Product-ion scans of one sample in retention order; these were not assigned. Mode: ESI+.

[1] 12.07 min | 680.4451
(663.458, 100%)
(495.266, 74%)
(664.457, 41%)
(439.204, 35%)
(551.331, 24%)
(496.274, 23%)
(665.469, 15%)
(440.206, 15%)
(552.330, 13%)
(497.278, 8%)

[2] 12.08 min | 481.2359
(441.300, 100%)
(478.503, 40%)
(227.205, 33%)
(102.095, 31%)
(228.237, 30%)
(163.074, 29%)
(263.869, 29%)
(307.222, 28%)
(444.216, 28%)
(129.982, 27%)

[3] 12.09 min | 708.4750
(663.455, 100%)
(495.268, 97%)
(551.331, 53%)
(664.458, 53%)
(496.270, 27%)
(607.391, 19%)
(439.205, 18%)
(552.334, 17%)
(665.465, 16%)
(608.395, 8%)

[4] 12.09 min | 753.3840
(685.436, 100%)
(686.441, 67%)
(687.440, 24%)
(94.068, 19%)
(226.951, 18%)
(683.421, 18%)
(751.491, 13%)
(751.640, 10%)
(158.972, 10%)
(444.400, 10%)

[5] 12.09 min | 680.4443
(663.456, 100%)
(495.267, 73%)
(664.458, 45%)
(496.272, 36%)
(551.330, 31%)
(439.204, 23%)
(607.396, 14%)
(552.328, 13%)
(497.270, 10%)
(226.949, 10%)

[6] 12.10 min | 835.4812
(173.079, 100%)
(226.953, 38%)
(175.122, 24%)
(566.891, 22%)
(362.923, 14%)
(174.083, 14%)
(770.839, 13%)
(702.871, 11%)
(685.441, 10%)
(176.141, 10%)

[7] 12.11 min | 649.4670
(235.132, 100%)
(207.100, 41%)
(236.132, 22%)
(318.226, 22%)
(379.920, 21%)
(304.273, 21%)
(647.447, 21%)
(647.513, 19%)
(321.238, 19%)
(319.226, 18%)

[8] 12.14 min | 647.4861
(207.098, 100%)
(235.132, 70%)
(208.102, 66%)
(304.274, 32%)
(321.241, 32%)
(520.410, 24%)
(645.503, 23%)
(158.964, 20%)
(521.382, 19%)
(149.094, 18%)

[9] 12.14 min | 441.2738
(438.505, 100%)
(439.242, 81%)
(199.105, 64%)
(438.239, 58%)
(317.212, 55%)
(417.272, 54%)
(371.165, 49%)
(437.406, 49%)
(380.725, 43%)
(176.069, 39%)

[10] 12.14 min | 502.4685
(437.235, 100%)
(226.951, 90%)
(184.887, 88%)
(368.950, 56%)
(300.966, 55%)
(500.520, 50%)
(436.300, 47%)
(129.986, 46%)
(253.184, 46%)
(357.165, 46%)

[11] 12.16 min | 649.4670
(235.129, 100%)
(207.100, 62%)
(447.903, 46%)
(520.408, 45%)
(320.233, 45%)
(647.518, 30%)
(304.274, 28%)
(321.240, 24%)
(447.404, 23%)
(177.122, 23%)

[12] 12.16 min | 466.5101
(226.954, 100%)
(463.773, 78%)
(310.025, 61%)
(265.965, 59%)
(463.300, 58%)
(464.275, 57%)
(317.265, 54%)
(107.966, 53%)
(232.892, 51%)
(399.220, 50%)

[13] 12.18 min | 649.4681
(235.132, 100%)
(519.366, 34%)
(304.278, 31%)
(319.227, 29%)
(647.522, 29%)
(419.314, 25%)
(207.100, 25%)
(475.416, 22%)
(520.405, 22%)
(320.232, 20%)

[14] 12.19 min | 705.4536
(495.269, 100%)
(551.327, 52%)
(663.454, 50%)
(226.954, 41%)
(439.199, 32%)
(158.965, 32%)
(297.205, 32%)
(430.918, 30%)
(664.456, 30%)
(607.395, 27%)

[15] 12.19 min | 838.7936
(226.952, 100%)
(566.885, 48%)
(702.865, 20%)
(430.918, 19%)
(634.877, 17%)
(227.954, 16%)
(772.475, 16%)
(498.903, 15%)
(835.630, 14%)
(229.125, 13%)

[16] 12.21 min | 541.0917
(502.500, 100%)
(539.318, 92%)
(265.958, 91%)
(503.494, 90%)
(505.085, 88%)
(538.599, 76%)
(537.620, 61%)
(415.053, 56%)
(456.838, 53%)
(505.128, 52%)

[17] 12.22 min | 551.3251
(508.544, 100%)
(509.550, 40%)
(481.258, 34%)
(265.973, 21%)
(226.261, 21%)
(233.914, 19%)
(214.065, 18%)
(122.112, 18%)
(481.332, 18%)
(425.209, 18%)

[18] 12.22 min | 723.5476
(685.436, 100%)
(686.438, 54%)
(158.963, 10%)
(345.206, 9%)
(430.917, 9%)
(285.157, 7%)
(487.326, 7%)
(165.089, 7%)
(658.385, 7%)
(123.046, 6%)

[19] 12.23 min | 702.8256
(226.951, 100%)
(430.912, 91%)
(158.963, 42%)
(566.898, 28%)
(407.316, 25%)
(700.521, 22%)
(297.202, 21%)
(449.323, 20%)
(532.347, 19%)
(349.200, 17%)

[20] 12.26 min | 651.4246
(649.497, 100%)
(226.955, 85%)
(158.963, 50%)
(519.366, 49%)
(430.911, 43%)
(341.207, 41%)
(153.124, 41%)
(227.167, 39%)
(420.320, 37%)
(439.209, 36%)

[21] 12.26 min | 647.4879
(207.100, 100%)
(519.369, 24%)
(319.226, 22%)
(321.242, 14%)
(226.957, 13%)
(320.225, 13%)
(547.392, 13%)
(208.107, 13%)
(645.485, 12%)
(263.121, 12%)

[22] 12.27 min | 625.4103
(521.588, 100%)
(226.954, 99%)
(623.382, 81%)
(153.126, 79%)
(158.963, 66%)
(110.106, 61%)
(589.438, 57%)
(419.320, 51%)
(241.182, 46%)
(282.323, 43%)

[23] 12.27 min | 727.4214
(685.439, 100%)
(686.441, 46%)
(687.444, 22%)
(725.589, 14%)
(465.359, 13%)
(197.140, 12%)
(724.762, 11%)
(177.088, 11%)
(243.948, 10%)
(362.917, 10%)

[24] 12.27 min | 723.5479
(685.438, 100%)
(686.444, 70%)
(226.952, 23%)
(687.445, 18%)
(430.912, 18%)
(362.929, 16%)
(460.353, 15%)
(721.509, 14%)
(125.100, 13%)
(285.102, 13%)

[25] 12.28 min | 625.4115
(623.382, 100%)
(167.146, 67%)
(419.313, 60%)
(433.326, 55%)
(520.582, 53%)
(372.258, 51%)
(166.168, 42%)
(491.927, 39%)
(153.126, 37%)
(144.102, 31%)

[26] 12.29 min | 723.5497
(685.439, 100%)
(686.442, 73%)
(167.143, 34%)
(447.906, 24%)
(226.956, 21%)
(721.560, 19%)
(395.256, 18%)
(267.191, 18%)
(583.877, 15%)
(687.441, 15%)

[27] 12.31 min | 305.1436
(303.150, 100%)
(275.152, 44%)
(303.113, 41%)
(238.958, 35%)
(196.816, 34%)
(303.305, 31%)
(235.023, 28%)
(303.208, 28%)

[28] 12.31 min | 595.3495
(226.952, 100%)
(593.367, 73%)
(593.562, 70%)
(525.296, 61%)
(526.289, 61%)
(315.193, 54%)
(322.997, 46%)
(593.283, 46%)
(107.088, 46%)
(435.317, 43%)

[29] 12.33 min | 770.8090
(226.951, 100%)
(158.964, 45%)
(566.882, 44%)
(498.905, 37%)
(768.576, 21%)
(634.877, 19%)
(173.076, 18%)
(362.919, 17%)
(109.081, 15%)
(723.591, 15%)

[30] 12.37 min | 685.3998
(683.435, 100%)
(682.506, 17%)
(362.931, 13%)
(682.628, 11%)
(538.700, 10%)
(108.084, 10%)
(522.596, 10%)
(613.495, 10%)
(502.397, 9%)
(311.290, 9%)

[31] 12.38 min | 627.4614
(349.201, 100%)
(625.440, 74%)
(350.204, 44%)
(158.963, 32%)
(625.531, 29%)
(282.322, 21%)
(420.357, 20%)
(209.201, 19%)
(226.950, 18%)
(447.318, 18%)

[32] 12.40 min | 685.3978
(683.434, 100%)
(226.950, 18%)
(683.524, 15%)
(515.902, 13%)
(362.923, 12%)
(617.475, 11%)
(167.141, 11%)
(517.401, 9%)
(619.405, 8%)
(448.296, 8%)

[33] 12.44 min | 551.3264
(508.546, 100%)
(481.260, 90%)
(549.331, 79%)
(548.344, 78%)
(282.317, 76%)
(144.048, 62%)
(548.607, 62%)
(265.957, 59%)
(197.970, 52%)
(136.113, 50%)

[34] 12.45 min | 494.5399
(226.950, 100%)
(242.281, 99%)
(455.308, 76%)
(362.928, 69%)
(492.298, 36%)
(429.293, 30%)
(489.756, 29%)
(492.457, 29%)
(266.290, 28%)
(270.318, 26%)

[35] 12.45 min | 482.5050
(441.298, 100%)
(465.524, 38%)
(480.512, 31%)
(442.299, 31%)
(479.262, 28%)
(345.940, 26%)
(371.148, 26%)
(217.108, 23%)
(414.221, 23%)
(451.253, 23%)

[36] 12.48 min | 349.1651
(347.172, 100%)
(347.250, 63%)
(347.127, 60%)
(205.130, 55%)
(160.130, 46%)
(251.087, 44%)
(305.168, 44%)
(347.074, 41%)
(347.326, 39%)
(284.185, 37%)

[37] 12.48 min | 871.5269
(593.272, 100%)
(226.951, 79%)
(592.266, 63%)
(594.273, 41%)
(533.251, 34%)
(430.914, 26%)
(534.262, 22%)
(158.967, 21%)
(466.537, 19%)
(595.256, 16%)

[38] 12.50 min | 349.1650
(347.216, 100%)
(122.096, 79%)
(235.119, 70%)
(197.198, 66%)
(316.287, 62%)
(318.659, 62%)
(347.288, 55%)
(189.133, 54%)
(333.299, 50%)
(347.176, 50%)

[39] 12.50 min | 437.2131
(371.152, 100%)
(357.145, 87%)
(172.118, 82%)
(435.471, 74%)
(416.313, 62%)
(302.982, 60%)
(435.328, 58%)
(122.089, 55%)
(148.926, 55%)
(301.219, 55%)

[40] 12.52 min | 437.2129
(437.212, 100%)
(371.145, 35%)
(232.972, 14%)
(435.442, 12%)
(140.050, 11%)
(303.149, 10%)
(184.879, 9%)
(378.170, 9%)
(434.269, 9%)
(356.150, 8%)

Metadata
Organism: Cyanobacteria
Mass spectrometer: maXis
Preparation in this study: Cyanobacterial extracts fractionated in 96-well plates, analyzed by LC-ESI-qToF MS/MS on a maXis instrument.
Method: LC-ESI-qToF MS/MS, maXis
Study: Cyanobacteria
